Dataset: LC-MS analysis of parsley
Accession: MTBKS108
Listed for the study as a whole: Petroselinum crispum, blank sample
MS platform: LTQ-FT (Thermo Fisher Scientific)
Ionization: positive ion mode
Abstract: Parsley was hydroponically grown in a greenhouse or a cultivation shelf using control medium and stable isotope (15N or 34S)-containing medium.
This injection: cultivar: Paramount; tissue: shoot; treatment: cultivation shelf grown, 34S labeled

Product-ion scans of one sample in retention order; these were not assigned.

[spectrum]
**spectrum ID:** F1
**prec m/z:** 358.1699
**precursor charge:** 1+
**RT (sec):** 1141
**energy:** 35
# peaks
{114.911, 88}
{150.086, 28}
{162.982, 27}
{208.775, 145}
{225.895, 21}
{241.097, 20}
{258.170, 87}
{258.816, 282}
{276.953, 16}
{294.309, 143}
{294.942, 999}
{339.937, 84}
{340.787, 515}

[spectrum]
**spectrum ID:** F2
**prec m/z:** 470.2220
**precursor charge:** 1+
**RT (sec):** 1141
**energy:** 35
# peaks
{266.165, 23}
{276.163, 90}
{306.219, 21}
{322.045, 82}
{335.723, 68}
{358.167, 18}
{360.043, 25}
{378.053, 192}
{380.118, 15}
{388.088, 20}
{424.168, 999}
{428.279, 17}
{437.426, 14}
{452.177, 50}

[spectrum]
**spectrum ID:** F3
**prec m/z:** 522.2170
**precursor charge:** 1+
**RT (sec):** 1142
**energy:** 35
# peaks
{147.025, 11}
{164.949, 192}
{182.056, 999}
{248.167, 18}
{314.158, 63}
{351.663, 12}
{390.958, 16}
{504.267, 12}

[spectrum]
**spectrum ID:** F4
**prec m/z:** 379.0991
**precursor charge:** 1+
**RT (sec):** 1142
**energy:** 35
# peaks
{156.998, 264}
{212.153, 178}
{213.862, 230}
{247.186, 254}
{273.109, 170}
{275.315, 394}
{280.208, 765}
{289.218, 205}
{301.176, 271}
{314.978, 215}
{335.185, 196}
{360.416, 159}
{361.078, 999}
{369.328, 604}

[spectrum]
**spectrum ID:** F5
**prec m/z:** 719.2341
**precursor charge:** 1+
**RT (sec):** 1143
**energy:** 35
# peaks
{217.930, 278}
{437.202, 172}
{497.554, 172}
{547.781, 247}
{550.892, 449}
{603.343, 999}
{629.121, 221}
{644.208, 248}
{680.434, 337}
{695.673, 939}

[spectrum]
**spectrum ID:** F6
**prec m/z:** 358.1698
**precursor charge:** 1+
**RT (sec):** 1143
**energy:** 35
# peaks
{114.937, 50}
{133.024, 16}
{149.931, 26}
{162.962, 21}
{178.989, 15}
{208.812, 125}
{226.076, 32}
{241.009, 26}
{258.015, 79}
{258.786, 322}
{294.195, 210}
{294.956, 999}
{339.703, 91}
{340.677, 569}

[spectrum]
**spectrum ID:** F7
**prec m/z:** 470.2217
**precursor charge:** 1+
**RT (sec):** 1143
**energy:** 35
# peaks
{266.143, 20}
{267.239, 18}
{276.069, 85}
{322.113, 26}
{336.018, 18}
{337.170, 13}
{360.261, 60}
{378.076, 211}
{381.689, 20}
{387.709, 21}
{406.126, 16}
{424.094, 999}
{447.535, 17}
{452.279, 13}

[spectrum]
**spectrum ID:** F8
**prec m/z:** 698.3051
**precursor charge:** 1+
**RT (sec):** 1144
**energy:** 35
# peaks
{379.375, 619}
{528.076, 999}
{564.079, 421}
{567.370, 335}

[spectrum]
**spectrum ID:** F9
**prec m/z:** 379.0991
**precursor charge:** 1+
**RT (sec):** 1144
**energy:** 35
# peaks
{181.074, 802}
{198.933, 225}
{211.144, 249}
{247.254, 226}
{264.161, 281}
{270.196, 263}
{289.194, 467}
{306.932, 308}
{332.927, 999}
{334.193, 504}
{337.891, 243}
{360.244, 862}
{361.017, 662}
{363.194, 243}

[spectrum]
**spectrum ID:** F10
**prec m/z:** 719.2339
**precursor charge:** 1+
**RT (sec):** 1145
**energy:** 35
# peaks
{379.269, 999}
{481.472, 586}
{488.528, 290}
{492.955, 187}
{496.170, 304}
{557.408, 645}
{588.037, 252}

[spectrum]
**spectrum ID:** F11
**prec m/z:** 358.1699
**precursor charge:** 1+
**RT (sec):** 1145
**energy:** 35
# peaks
{114.875, 81}
{150.063, 39}
{162.940, 26}
{178.877, 36}
{208.906, 107}
{225.960, 44}
{240.956, 27}
{258.777, 387}
{276.954, 22}
{294.316, 153}
{294.939, 999}
{338.922, 19}
{339.733, 73}
{340.678, 551}

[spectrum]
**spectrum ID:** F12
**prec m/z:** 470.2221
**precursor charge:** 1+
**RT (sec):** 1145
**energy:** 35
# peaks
{248.037, 12}
{261.906, 12}
{266.064, 40}
{275.992, 128}
{308.269, 33}
{321.864, 39}
{336.125, 12}
{352.227, 16}
{360.110, 26}
{378.150, 180}
{380.121, 31}
{388.042, 28}
{424.143, 999}
{451.651, 18}

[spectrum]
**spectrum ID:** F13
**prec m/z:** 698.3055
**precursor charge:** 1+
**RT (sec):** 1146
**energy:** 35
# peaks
{489.845, 919}
{521.964, 806}
{564.196, 250}
{623.492, 419}
{652.760, 999}

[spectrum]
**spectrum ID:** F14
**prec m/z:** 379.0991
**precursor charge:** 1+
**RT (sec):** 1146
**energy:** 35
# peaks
{180.873, 754}
{199.846, 176}
{229.765, 240}
{243.191, 283}
{247.114, 999}
{262.994, 175}
{274.196, 314}
{302.198, 159}
{303.124, 285}
{321.172, 207}
{323.212, 174}
{331.394, 211}
{342.733, 179}
{361.268, 859}

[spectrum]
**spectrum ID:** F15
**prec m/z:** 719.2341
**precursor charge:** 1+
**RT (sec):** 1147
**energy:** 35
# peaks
{419.076, 374}
{496.925, 999}
{511.059, 765}
{599.036, 775}
{700.820, 399}

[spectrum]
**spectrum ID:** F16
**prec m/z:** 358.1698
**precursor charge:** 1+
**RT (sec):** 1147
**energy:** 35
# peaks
{114.916, 48}
{132.968, 15}
{150.097, 21}
{162.902, 22}
{179.067, 21}
{208.930, 110}
{226.112, 18}
{240.983, 19}
{258.166, 43}
{258.791, 279}
{277.047, 17}
{294.869, 999}
{339.844, 102}
{340.763, 444}

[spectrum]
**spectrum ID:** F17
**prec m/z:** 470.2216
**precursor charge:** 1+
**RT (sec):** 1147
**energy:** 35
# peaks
{249.024, 13}
{266.190, 41}
{275.892, 86}
{322.192, 26}
{323.175, 12}
{335.797, 33}
{360.046, 38}
{366.063, 30}
{378.078, 197}
{382.430, 26}
{387.877, 47}
{424.105, 999}
{434.212, 18}
{451.082, 14}

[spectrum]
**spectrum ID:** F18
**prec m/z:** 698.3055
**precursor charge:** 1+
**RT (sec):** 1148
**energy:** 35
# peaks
{334.197, 563}
{354.930, 183}
{557.092, 476}
{563.760, 999}
{679.840, 406}

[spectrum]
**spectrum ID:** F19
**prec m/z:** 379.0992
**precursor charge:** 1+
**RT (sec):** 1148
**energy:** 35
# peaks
{180.935, 524}
{208.927, 220}
{230.950, 243}
{247.218, 282}
{258.812, 258}
{287.914, 200}
{289.821, 367}
{307.231, 537}
{319.191, 380}
{331.702, 486}
{333.285, 321}
{334.115, 335}
{342.133, 350}
{361.056, 999}

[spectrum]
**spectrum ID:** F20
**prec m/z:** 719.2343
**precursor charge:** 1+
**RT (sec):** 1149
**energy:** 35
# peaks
{365.776, 896}
{379.227, 999}
{586.914, 479}
{629.165, 166}
{638.864, 472}

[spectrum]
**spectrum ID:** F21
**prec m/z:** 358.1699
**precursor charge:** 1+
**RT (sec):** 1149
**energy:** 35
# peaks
{114.979, 50}
{150.121, 21}
{162.954, 19}
{179.084, 21}
{208.912, 138}
{225.984, 28}
{240.976, 23}
{258.177, 44}
{258.877, 264}
{276.936, 20}
{294.161, 149}
{294.916, 999}
{339.990, 130}
{340.722, 532}

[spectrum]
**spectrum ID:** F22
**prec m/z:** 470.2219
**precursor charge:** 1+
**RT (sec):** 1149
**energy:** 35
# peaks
{266.062, 60}
{276.031, 101}
{322.123, 37}
{335.718, 27}
{342.120, 14}
{360.196, 56}
{363.987, 10}
{368.369, 12}
{378.069, 153}
{387.879, 15}
{423.486, 42}
{424.142, 999}
{425.150, 12}
{452.155, 21}

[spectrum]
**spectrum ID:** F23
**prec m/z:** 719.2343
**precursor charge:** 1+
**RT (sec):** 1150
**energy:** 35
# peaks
{353.391, 288}
{496.229, 697}
{549.564, 999}
{551.328, 278}
{558.525, 360}
{620.086, 328}
{657.429, 193}
{676.342, 108}
{696.558, 542}

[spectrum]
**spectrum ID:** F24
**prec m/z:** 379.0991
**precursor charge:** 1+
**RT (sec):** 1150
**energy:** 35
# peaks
{137.073, 251}
{181.150, 277}
{204.015, 197}
{232.871, 363}
{247.257, 776}
{265.142, 303}
{276.939, 596}
{288.989, 545}
{294.342, 656}
{313.218, 223}
{318.967, 745}
{333.018, 244}
{349.240, 210}
{361.130, 999}

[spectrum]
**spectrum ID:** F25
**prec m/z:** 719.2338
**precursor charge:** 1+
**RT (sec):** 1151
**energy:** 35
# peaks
{279.016, 105}
{394.982, 511}
{526.885, 523}
{549.259, 750}
{553.099, 175}
{615.104, 999}

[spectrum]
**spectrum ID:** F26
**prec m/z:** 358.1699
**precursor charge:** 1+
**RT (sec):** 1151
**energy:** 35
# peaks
{114.968, 83}
{132.912, 14}
{144.970, 15}
{150.015, 26}
{162.885, 18}
{208.858, 99}
{226.103, 28}
{240.847, 29}
{258.062, 63}
{258.777, 326}
{276.928, 20}
{294.267, 216}
{295.073, 999}
{338.808, 14}

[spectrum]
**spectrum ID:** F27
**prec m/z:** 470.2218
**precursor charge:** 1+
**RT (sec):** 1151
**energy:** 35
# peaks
{266.094, 25}
{276.054, 63}
{322.031, 50}
{336.005, 43}
{350.281, 12}
{360.111, 25}
{364.178, 16}
{369.047, 20}
{378.216, 180}
{387.990, 13}
{403.996, 12}
{406.014, 12}
{424.023, 999}
{452.349, 15}

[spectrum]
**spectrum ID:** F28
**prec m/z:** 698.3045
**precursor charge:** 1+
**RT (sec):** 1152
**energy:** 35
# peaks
{256.200, 316}
{363.855, 188}
{499.953, 173}
{522.142, 252}
{527.610, 805}
{577.895, 420}
{606.889, 999}
{633.719, 149}
{660.404, 500}

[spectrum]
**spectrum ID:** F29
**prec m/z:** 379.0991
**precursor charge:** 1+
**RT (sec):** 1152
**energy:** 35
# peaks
{181.093, 564}
{231.255, 165}
{246.086, 334}
{247.029, 999}
{259.227, 151}
{277.014, 208}
{288.081, 184}
{297.271, 357}
{313.289, 184}
{316.941, 170}
{318.906, 156}
{332.193, 188}
{333.108, 459}
{360.229, 425}

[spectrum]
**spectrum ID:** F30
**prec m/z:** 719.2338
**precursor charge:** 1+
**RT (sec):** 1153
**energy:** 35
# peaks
{379.242, 754}
{453.163, 646}
{454.460, 616}
{494.717, 999}
{558.030, 318}

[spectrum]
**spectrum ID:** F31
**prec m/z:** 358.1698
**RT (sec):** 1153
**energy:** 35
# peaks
{114.935, 84}
{150.060, 35}
{178.903, 30}
{208.801, 120}
{226.073, 23}
{240.943, 16}
{258.156, 110}
{258.959, 260}
{276.881, 19}
{294.208, 198}
{294.941, 999}
{339.095, 30}
{339.858, 63}
{340.685, 587}

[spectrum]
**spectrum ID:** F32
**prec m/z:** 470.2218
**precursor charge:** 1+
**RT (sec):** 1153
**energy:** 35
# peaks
{228.045, 27}
{266.317, 36}
{276.051, 135}
{299.138, 17}
{322.124, 27}
{336.214, 71}
{337.217, 16}
{360.071, 48}
{365.762, 41}
{378.223, 110}
{387.997, 25}
{424.056, 999}
{451.302, 21}
{452.116, 14}

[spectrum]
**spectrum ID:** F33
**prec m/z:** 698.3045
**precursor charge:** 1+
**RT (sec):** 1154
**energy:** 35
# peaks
{281.174, 375}
{342.371, 370}
{389.267, 336}
{508.089, 678}
{515.510, 319}
{524.818, 927}
{526.137, 395}
{527.320, 899}
{536.056, 734}
{563.110, 244}
{599.872, 999}
{652.145, 576}
{679.941, 407}

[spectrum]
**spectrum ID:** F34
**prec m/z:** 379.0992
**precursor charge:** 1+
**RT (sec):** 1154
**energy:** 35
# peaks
{182.044, 308}
{208.819, 147}
{231.246, 137}
{239.788, 131}
{245.243, 125}
{246.889, 616}
{276.202, 175}
{277.004, 184}
{289.705, 127}
{294.212, 127}
{316.706, 388}
{319.094, 245}
{332.992, 157}
{361.198, 999}

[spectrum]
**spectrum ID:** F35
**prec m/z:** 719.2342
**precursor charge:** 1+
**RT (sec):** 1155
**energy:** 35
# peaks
{339.052, 249}
{379.367, 477}
{395.343, 426}
{453.995, 535}
{539.231, 163}
{547.311, 382}
{584.958, 376}
{623.950, 389}
{668.871, 135}
{701.340, 999}

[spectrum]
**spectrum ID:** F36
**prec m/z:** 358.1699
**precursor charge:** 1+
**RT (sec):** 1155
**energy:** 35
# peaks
{114.971, 58}
{133.007, 22}
{150.041, 24}
{162.828, 21}
{208.930, 91}
{225.997, 30}
{240.753, 24}
{257.306, 15}
{257.914, 26}
{258.740, 319}
{294.829, 999}
{338.763, 14}
{339.806, 98}
{340.789, 501}

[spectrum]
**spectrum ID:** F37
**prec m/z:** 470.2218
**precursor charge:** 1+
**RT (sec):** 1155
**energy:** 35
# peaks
{261.226, 16}
{276.064, 66}
{322.112, 49}
{335.954, 37}
{352.048, 17}
{359.981, 21}
{378.011, 195}
{380.273, 10}
{388.023, 27}
{424.051, 999}
{426.322, 35}
{434.187, 23}

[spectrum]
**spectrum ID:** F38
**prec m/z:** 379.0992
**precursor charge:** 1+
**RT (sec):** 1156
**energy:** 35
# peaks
{200.932, 630}
{219.011, 418}
{247.151, 69}
{261.081, 111}
{272.966, 69}
{291.081, 332}
{317.898, 74}
{319.178, 354}
{321.134, 102}
{335.137, 145}
{337.113, 174}
{345.097, 424}
{362.241, 94}
{363.148, 999}

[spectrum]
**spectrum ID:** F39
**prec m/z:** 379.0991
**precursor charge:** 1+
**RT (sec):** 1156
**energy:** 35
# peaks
{198.031, 218}
{231.180, 424}
{247.184, 356}
{260.827, 259}
{272.083, 192}
{275.916, 546}
{277.090, 418}
{281.060, 274}
{289.249, 334}
{304.299, 483}
{319.094, 635}
{322.092, 300}
{323.344, 473}
{361.102, 999}

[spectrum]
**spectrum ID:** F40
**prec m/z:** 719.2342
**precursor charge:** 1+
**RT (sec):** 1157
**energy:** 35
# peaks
{216.948, 482}
{369.269, 571}
{395.143, 260}
{467.666, 999}
{492.994, 218}
{497.146, 357}
{557.381, 508}
{621.126, 204}
{675.212, 758}
{701.764, 413}

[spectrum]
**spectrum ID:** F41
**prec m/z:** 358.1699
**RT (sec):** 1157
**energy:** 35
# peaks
{114.955, 57}
{132.958, 10}
{150.078, 12}
{162.966, 22}
{208.899, 148}
{226.045, 26}
{240.925, 13}
{257.279, 14}
{258.262, 102}
{258.868, 301}
{276.860, 24}
{295.026, 999}
{338.373, 11}
{339.747, 96}

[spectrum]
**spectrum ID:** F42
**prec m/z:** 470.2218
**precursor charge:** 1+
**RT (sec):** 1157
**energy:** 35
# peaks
{266.135, 30}
{276.086, 106}
{307.177, 11}
{308.103, 15}
{321.970, 34}
{334.195, 11}
{335.989, 22}
{336.660, 11}
{338.050, 22}
{359.980, 40}
{365.886, 25}
{378.145, 119}
{388.062, 22}
{424.133, 999}

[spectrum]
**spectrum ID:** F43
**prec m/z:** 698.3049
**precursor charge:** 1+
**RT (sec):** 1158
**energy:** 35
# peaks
{332.914, 444}
{518.130, 999}
{563.961, 407}
{600.221, 574}
{651.888, 259}
{653.302, 457}
{656.092, 855}
{679.770, 358}

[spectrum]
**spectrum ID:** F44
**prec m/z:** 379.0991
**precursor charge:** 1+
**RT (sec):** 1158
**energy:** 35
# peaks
{181.082, 357}
{247.206, 999}
{275.060, 161}
{289.047, 115}
{290.202, 151}
{291.270, 476}
{293.181, 123}
{306.815, 372}
{333.167, 466}
{333.868, 164}
{335.156, 164}
{343.365, 316}
{349.343, 310}
{361.019, 669}

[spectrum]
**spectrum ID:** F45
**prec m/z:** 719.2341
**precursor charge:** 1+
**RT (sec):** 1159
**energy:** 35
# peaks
{395.139, 220}
{448.984, 328}
{508.134, 382}
{548.766, 120}
{604.744, 999}
{702.924, 543}

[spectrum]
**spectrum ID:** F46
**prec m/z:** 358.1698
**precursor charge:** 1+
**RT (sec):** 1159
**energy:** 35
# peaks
{115.075, 49}
{132.914, 16}
{150.074, 14}
{162.814, 28}
{178.865, 29}
{208.885, 102}
{226.010, 19}
{240.898, 24}
{257.941, 36}
{258.767, 333}
{294.862, 999}
{339.260, 42}
{340.072, 94}
{340.785, 446}

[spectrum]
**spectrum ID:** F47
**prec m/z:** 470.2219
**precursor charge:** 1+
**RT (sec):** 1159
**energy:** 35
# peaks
{266.064, 12}
{275.991, 112}
{322.088, 40}
{336.055, 31}
{360.070, 45}
{378.156, 178}
{387.918, 12}
{424.115, 999}
{452.050, 15}

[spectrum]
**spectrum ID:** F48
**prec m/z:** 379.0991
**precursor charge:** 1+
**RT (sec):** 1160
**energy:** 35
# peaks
{201.027, 535}
{219.077, 598}
{233.091, 116}
{247.050, 96}
{248.160, 94}
{249.081, 196}
{318.980, 466}
{321.021, 202}
{334.067, 84}
{335.090, 98}
{336.048, 125}
{345.087, 207}
{362.445, 88}
{363.158, 999}

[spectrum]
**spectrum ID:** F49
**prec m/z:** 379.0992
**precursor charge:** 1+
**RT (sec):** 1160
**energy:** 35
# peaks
{180.963, 101}
{182.196, 362}
{231.178, 385}
{247.252, 974}
{271.099, 190}
{277.233, 493}
{289.150, 172}
{291.110, 241}
{301.114, 204}
{303.318, 122}
{312.973, 349}
{319.005, 190}
{334.765, 366}
{361.296, 999}

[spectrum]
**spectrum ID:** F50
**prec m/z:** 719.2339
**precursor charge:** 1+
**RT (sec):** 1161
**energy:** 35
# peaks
{396.308, 301}
{498.148, 233}
{553.320, 165}
{585.135, 999}
{701.557, 254}

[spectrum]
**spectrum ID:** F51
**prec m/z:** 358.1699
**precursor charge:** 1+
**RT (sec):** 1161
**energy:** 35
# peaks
{114.969, 56}
{150.075, 22}
{178.832, 32}
{208.906, 147}
{225.927, 31}
{240.880, 20}
{258.091, 83}
{258.830, 283}
{276.959, 22}
{294.070, 126}
{294.909, 999}
{339.070, 20}
{339.867, 93}
{340.809, 500}

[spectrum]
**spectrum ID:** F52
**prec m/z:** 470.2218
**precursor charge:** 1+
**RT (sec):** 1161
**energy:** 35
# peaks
{266.130, 20}
{276.152, 56}
{308.127, 23}
{322.171, 32}
{335.868, 45}
{360.107, 37}
{366.220, 11}
{378.185, 180}
{379.047, 14}
{408.009, 11}
{411.130, 12}
{424.113, 999}
{426.124, 14}
{452.046, 36}

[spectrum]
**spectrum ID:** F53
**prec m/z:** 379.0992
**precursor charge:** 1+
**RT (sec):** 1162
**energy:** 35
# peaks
{200.945, 349}
{219.056, 402}
{247.084, 120}
{248.850, 97}
{291.180, 148}
{319.049, 329}
{321.117, 135}
{324.172, 143}
{333.978, 187}
{335.234, 143}
{336.185, 154}
{345.095, 422}
{362.112, 161}
{363.170, 999}

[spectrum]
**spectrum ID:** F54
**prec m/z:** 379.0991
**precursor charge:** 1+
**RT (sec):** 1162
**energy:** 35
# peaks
{181.092, 833}
{242.773, 242}
{248.781, 300}
{272.056, 390}
{277.092, 244}
{289.063, 287}
{301.092, 265}
{304.148, 349}
{319.320, 840}
{330.719, 320}
{333.077, 999}
{339.817, 253}
{351.196, 252}
{361.100, 631}

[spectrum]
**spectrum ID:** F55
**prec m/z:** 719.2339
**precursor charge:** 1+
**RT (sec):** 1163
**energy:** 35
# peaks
{378.298, 999}
{379.073, 84}
{381.242, 123}
{545.075, 156}
{551.530, 551}
{572.958, 210}
{585.148, 252}
{619.185, 84}
{655.546, 473}
{672.642, 162}

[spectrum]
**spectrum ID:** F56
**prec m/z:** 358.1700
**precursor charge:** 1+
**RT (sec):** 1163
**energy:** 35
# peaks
{114.957, 73}
{126.994, 18}
{149.980, 24}
{162.902, 28}
{178.878, 37}
{208.854, 163}
{226.015, 39}
{240.824, 18}
{258.719, 350}
{276.918, 12}
{293.900, 53}
{294.857, 999}
{314.382, 12}
{338.113, 10}

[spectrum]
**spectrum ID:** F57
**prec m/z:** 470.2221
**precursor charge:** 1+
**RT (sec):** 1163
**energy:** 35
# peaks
{261.726, 11}
{267.030, 21}
{276.075, 116}
{304.230, 10}
{318.038, 21}
{322.255, 39}
{336.004, 42}
{338.169, 21}
{352.289, 12}
{360.140, 44}
{378.121, 171}
{424.118, 999}
{437.826, 20}
{451.366, 16}

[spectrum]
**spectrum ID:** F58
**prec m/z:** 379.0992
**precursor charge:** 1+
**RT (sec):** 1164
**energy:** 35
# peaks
{201.088, 172}
{203.059, 246}
{211.060, 185}
{231.028, 364}
{247.206, 999}
{267.325, 298}
{275.305, 145}
{276.212, 238}
{291.095, 291}
{319.044, 124}
{322.010, 158}
{333.078, 438}
{333.715, 244}
{342.876, 246}

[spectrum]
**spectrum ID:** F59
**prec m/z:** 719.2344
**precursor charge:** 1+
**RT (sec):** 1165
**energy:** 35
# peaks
{379.416, 369}
{395.391, 529}
{468.027, 217}
{613.292, 188}
{615.596, 999}

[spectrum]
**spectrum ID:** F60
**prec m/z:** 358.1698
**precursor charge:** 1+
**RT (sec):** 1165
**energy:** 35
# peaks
{114.916, 63}
{132.994, 21}
{150.027, 18}
{178.844, 24}
{209.019, 84}
{226.009, 23}
{240.931, 20}
{257.789, 17}
{258.788, 347}
{276.955, 20}
{294.076, 97}
{295.007, 999}
{339.820, 120}
{340.714, 505}

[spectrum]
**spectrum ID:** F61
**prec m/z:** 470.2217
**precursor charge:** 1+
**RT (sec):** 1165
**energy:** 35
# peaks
{265.911, 22}
{275.960, 89}
{322.214, 33}
{335.978, 40}
{337.032, 31}
{360.015, 17}
{378.156, 84}
{388.015, 24}
{396.052, 10}
{424.024, 999}
{452.116, 18}

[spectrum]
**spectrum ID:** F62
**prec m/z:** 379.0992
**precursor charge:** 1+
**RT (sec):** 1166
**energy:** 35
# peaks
{201.063, 560}
{219.064, 558}
{233.196, 91}
{247.084, 141}
{249.062, 88}
{291.023, 248}
{308.202, 85}
{319.131, 133}
{333.965, 181}
{335.953, 109}
{337.131, 227}
{344.992, 211}
{361.996, 132}
{363.177, 999}

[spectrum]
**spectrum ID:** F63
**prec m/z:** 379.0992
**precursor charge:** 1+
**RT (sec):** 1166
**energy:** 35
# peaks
{180.944, 350}
{247.237, 257}
{259.223, 486}
{263.076, 281}
{274.186, 383}
{276.932, 628}
{288.060, 300}
{288.974, 262}
{300.963, 318}
{312.813, 501}
{318.995, 293}
{333.166, 980}
{335.165, 258}
{360.905, 999}

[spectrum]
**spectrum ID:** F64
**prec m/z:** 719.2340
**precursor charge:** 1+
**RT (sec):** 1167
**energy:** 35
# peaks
{437.059, 273}
{543.335, 898}
{584.704, 999}

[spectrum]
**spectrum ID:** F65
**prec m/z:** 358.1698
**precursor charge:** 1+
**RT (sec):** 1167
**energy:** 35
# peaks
{114.970, 50}
{144.999, 13}
{150.029, 21}
{162.946, 19}
{178.919, 24}
{208.809, 88}
{226.086, 18}
{240.775, 17}
{258.090, 60}
{258.740, 256}
{276.762, 20}
{294.829, 999}
{296.299, 13}
{340.682, 531}

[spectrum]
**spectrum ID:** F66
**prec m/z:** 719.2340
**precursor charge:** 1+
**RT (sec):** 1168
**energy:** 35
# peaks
{471.224, 197}
{541.272, 198}
{550.156, 413}
{584.741, 334}
{606.191, 999}

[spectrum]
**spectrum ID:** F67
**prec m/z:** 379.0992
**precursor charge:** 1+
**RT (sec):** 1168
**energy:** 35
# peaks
{180.925, 237}
{247.031, 411}
{274.170, 239}
{275.208, 250}
{285.100, 433}
{289.027, 381}
{307.058, 175}
{314.751, 195}
{318.963, 356}
{327.744, 269}
{333.164, 999}
{345.097, 201}
{360.913, 548}
{369.939, 289}

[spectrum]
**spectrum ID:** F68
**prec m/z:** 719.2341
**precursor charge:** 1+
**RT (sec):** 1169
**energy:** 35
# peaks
{379.163, 999}
{448.229, 298}
{512.877, 183}
{518.740, 216}
{548.797, 911}
{552.331, 380}

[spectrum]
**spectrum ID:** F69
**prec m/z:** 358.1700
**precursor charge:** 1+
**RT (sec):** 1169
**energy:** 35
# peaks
{115.013, 73}
{150.117, 18}
{162.971, 25}
{208.793, 130}
{226.107, 33}
{241.092, 34}
{258.164, 119}
{258.883, 336}
{277.000, 33}
{294.303, 286}
{294.968, 999}
{338.053, 15}
{339.908, 207}
{340.778, 665}

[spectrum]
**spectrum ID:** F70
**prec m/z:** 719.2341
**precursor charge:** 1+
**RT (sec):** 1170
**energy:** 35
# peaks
{358.394, 399}
{586.063, 357}
{621.808, 462}
{702.024, 999}

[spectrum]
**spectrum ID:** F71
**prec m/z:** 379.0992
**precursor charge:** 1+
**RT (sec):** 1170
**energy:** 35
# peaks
{181.096, 127}
{217.234, 343}
{246.128, 191}
{247.181, 197}
{262.313, 121}
{276.811, 210}
{282.868, 168}
{289.009, 150}
{315.276, 342}
{322.891, 138}
{332.850, 999}
{349.020, 255}
{360.984, 321}
{370.075, 364}

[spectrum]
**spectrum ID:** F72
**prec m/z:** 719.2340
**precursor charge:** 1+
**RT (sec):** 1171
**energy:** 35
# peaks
{437.074, 999}
{445.470, 374}
{570.586, 925}
{584.941, 519}
{603.050, 252}
{621.025, 201}
{647.307, 787}
{695.829, 465}
{701.315, 265}

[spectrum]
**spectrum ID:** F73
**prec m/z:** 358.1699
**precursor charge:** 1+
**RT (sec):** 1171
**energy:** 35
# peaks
{114.965, 57}
{150.100, 24}
{163.019, 20}
{208.860, 120}
{225.892, 15}
{227.234, 14}
{240.978, 15}
{258.727, 270}
{276.769, 13}
{293.052, 18}
{294.851, 999}
{339.008, 19}
{340.031, 110}
{340.813, 451}

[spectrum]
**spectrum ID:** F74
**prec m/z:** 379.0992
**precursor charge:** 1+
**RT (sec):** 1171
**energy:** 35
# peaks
{201.039, 466}
{219.088, 461}
{233.101, 53}
{247.232, 51}
{249.056, 62}
{284.903, 55}
{290.714, 128}
{319.080, 170}
{334.255, 59}
{335.108, 120}
{336.063, 59}
{337.137, 168}
{344.875, 151}
{363.024, 999}

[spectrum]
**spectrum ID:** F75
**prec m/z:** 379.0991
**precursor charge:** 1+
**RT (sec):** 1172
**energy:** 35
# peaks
{180.904, 605}
{187.022, 264}
{216.180, 317}
{243.087, 459}
{246.941, 899}
{272.003, 386}
{289.198, 999}
{313.131, 499}
{319.022, 566}
{321.064, 279}
{323.045, 512}
{333.029, 684}
{361.217, 901}
{363.151, 298}

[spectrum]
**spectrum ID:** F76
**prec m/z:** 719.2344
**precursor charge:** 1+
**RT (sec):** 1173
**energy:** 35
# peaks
{379.381, 410}
{395.295, 551}
{523.080, 999}
{557.178, 959}
{585.535, 493}

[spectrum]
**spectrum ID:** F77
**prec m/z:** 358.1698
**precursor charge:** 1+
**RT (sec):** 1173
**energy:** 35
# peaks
{114.935, 76}
{150.056, 25}
{162.991, 32}
{179.013, 21}
{208.914, 174}
{226.058, 19}
{227.101, 32}
{240.933, 23}
{257.786, 36}
{258.815, 410}
{295.061, 999}
{339.332, 45}
{340.105, 124}
{340.708, 608}

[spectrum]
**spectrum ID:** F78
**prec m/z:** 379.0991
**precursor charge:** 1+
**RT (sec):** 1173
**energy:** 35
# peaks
{201.040, 455}
{219.092, 560}
{247.136, 84}
{262.807, 111}
{281.006, 84}
{289.945, 56}
{290.905, 196}
{319.137, 388}
{321.015, 66}
{335.129, 147}
{337.109, 68}
{344.875, 166}
{350.021, 80}
{363.205, 999}

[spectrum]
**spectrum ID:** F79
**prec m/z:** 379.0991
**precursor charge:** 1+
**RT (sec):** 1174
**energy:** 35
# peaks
{181.056, 116}
{210.805, 107}
{247.076, 999}
{260.317, 103}
{288.813, 383}
{289.895, 221}
{293.022, 124}
{297.111, 122}
{300.909, 179}
{313.872, 113}
{319.155, 477}
{333.200, 184}
{348.882, 107}
{360.386, 169}

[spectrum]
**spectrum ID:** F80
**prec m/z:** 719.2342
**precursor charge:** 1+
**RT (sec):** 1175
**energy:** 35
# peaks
{395.403, 400}
{557.188, 156}
{586.675, 482}
{609.502, 767}
{637.758, 999}
{709.758, 155}

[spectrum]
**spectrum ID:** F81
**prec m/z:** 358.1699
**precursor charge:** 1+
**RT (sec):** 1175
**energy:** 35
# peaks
{114.999, 55}
{132.858, 24}
{150.113, 20}
{162.941, 22}
{178.826, 29}
{208.951, 97}
{226.141, 26}
{227.072, 13}
{240.928, 19}
{258.099, 62}
{258.833, 276}
{276.784, 15}
{294.848, 999}
{340.672, 501}

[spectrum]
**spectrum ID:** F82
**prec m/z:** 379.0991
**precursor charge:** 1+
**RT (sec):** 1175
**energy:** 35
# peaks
{130.097, 119}
{200.938, 368}
{219.047, 528}
{249.082, 205}
{251.007, 106}
{290.962, 225}
{319.090, 301}
{321.144, 113}
{334.051, 137}
{335.123, 546}
{336.208, 158}
{338.143, 112}
{345.147, 235}
{362.998, 999}

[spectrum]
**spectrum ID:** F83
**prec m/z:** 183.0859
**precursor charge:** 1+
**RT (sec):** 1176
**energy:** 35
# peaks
{68.995, 35}
{98.952, 27}
{111.052, 33}
{128.922, 118}
{146.985, 619}
{164.964, 999}

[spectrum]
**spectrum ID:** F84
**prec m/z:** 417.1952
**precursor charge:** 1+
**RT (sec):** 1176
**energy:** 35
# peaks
{273.152, 188}
{310.124, 140}
{313.212, 142}
{324.862, 228}
{327.205, 349}
{357.094, 223}
{370.189, 137}
{371.096, 985}
{372.126, 177}
{374.908, 181}
{381.295, 161}
{396.979, 142}
{398.202, 186}
{399.259, 999}

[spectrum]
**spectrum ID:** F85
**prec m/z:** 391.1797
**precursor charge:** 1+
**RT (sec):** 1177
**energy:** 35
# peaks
{148.928, 881}
{167.026, 171}
{183.097, 134}
{227.138, 121}
{229.096, 161}
{279.056, 151}
{286.918, 566}
{303.069, 117}
{319.023, 121}
{345.068, 255}
{349.281, 145}
{355.062, 166}
{363.279, 211}
{373.241, 999}

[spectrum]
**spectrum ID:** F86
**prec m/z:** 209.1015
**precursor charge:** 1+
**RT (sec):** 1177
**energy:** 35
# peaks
{121.048, 55}
{135.053, 60}
{147.069, 69}
{148.961, 86}
{151.052, 57}
{153.096, 57}
{163.006, 386}
{165.036, 48}
{167.064, 166}
{173.076, 34}
{177.080, 39}
{179.028, 34}
{181.067, 278}
{191.019, 999}

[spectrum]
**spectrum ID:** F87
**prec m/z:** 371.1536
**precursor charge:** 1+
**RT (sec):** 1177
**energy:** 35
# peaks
{132.982, 260}
{163.016, 164}
{177.120, 174}
{208.911, 323}
{237.054, 188}
{267.124, 131}
{283.152, 131}
{290.146, 120}
{309.006, 172}
{311.022, 123}
{325.012, 999}
{343.309, 109}
{353.199, 634}
{355.189, 139}

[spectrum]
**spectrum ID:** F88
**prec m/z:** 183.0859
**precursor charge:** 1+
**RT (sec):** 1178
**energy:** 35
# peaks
{68.995, 38}
{99.003, 33}
{111.024, 28}
{128.988, 106}
{141.085, 11}
{146.960, 625}
{164.946, 999}

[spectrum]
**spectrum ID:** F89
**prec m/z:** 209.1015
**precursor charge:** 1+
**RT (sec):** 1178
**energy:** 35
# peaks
{121.004, 43}
{122.949, 51}
{135.107, 64}
{139.009, 51}
{147.097, 36}
{148.946, 133}
{151.051, 40}
{152.970, 65}
{162.984, 293}
{164.964, 102}
{167.018, 182}
{181.119, 256}
{191.026, 999}
{192.928, 39}

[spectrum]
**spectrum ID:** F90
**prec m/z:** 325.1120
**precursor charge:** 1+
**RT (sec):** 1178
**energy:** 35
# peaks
{117.006, 20}
{127.033, 16}
{145.001, 27}
{162.920, 85}
{212.064, 44}
{268.184, 999}
{269.157, 211}
{271.061, 28}
{283.125, 13}
{289.094, 54}
{297.199, 24}
{306.984, 54}
{310.186, 19}

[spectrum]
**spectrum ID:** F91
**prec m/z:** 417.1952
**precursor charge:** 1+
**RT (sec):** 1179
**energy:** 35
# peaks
{255.024, 165}
{269.084, 175}
{281.111, 210}
{297.345, 266}
{313.205, 205}
{327.042, 336}
{352.998, 158}
{357.276, 153}
{371.229, 445}
{372.403, 126}
{375.254, 250}
{380.869, 155}
{389.167, 159}
{399.243, 999}
